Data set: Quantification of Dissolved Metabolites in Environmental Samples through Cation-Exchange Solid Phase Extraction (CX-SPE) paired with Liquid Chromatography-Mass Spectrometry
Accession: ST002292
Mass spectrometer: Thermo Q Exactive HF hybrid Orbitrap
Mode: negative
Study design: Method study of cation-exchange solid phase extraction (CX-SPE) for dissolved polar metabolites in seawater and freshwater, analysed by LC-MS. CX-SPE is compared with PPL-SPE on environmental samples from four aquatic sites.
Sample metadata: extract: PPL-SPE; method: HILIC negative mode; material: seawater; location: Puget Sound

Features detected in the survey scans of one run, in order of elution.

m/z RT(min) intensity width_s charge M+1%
128.054 3.15 9.5e4 12 - -
212.132 3.15 6.7e4 71 - -
88.039 3.15 5.3e4 54 - -
205.072 3.15 4.4e4 15 - -
148.113 3.15 3.8e4 11 - -
181.025 3.17 4.5e4 22 - -
139.039 3.17 4.3e4 13 - -
420.171 3.17 3.8e4 14 - -
141.091 3.18 5.2e4 11 - -
295.094 3.18 3.7e4 26 - -
267.100 3.18 3.6e4 17 - -
143.034 3.20 2.2e5 49 - -
233.155 3.20 4.7e4 24 - -
378.146 3.20 4.3e4 141 - -
153.055 3.20 3.9e4 47 - -
134.035 3.25 2.1e5 4 - -
232.084 3.25 3.6e4 23 - -
127.039 3.26 1.2e5 52 - -
133.029 3.28 1.8e5 10 - -
177.019 3.28 1.0e5 10 - -
83.049 3.28 5.8e4 42 - -
229.108 3.28 4.5e4 27 - -
333.110 3.28 4.5e4 10 - -
253.109 3.28 4.1e4 5 - -
237.077 3.28 3.7e4 25 - -
61.010 3.28 3.7e4 17 - -
91.039 3.28 3.7e4 34 - -
265.148 3.29 6.4e4 129 - -
99.008 3.29 3.7e4 27 - -
221.009 3.31 2.4e5 10 1 19
137.035 3.31 2.2e5 49 - -
61.018 3.31 1.1e5 8 - -
179.057 3.31 4.6e4 23 - -
134.972 3.31 4.5e4 91 - -
301.094 3.31 4.1e4 52 - -
293.104 3.31 3.9e4 40 - -
117.928 3.31 3.7e4 10 - -
228.070 3.32 4.0e4 9 - -
116.024 3.34 1.6e5 17 - -
174.078 3.34 1.2e5 10 - -
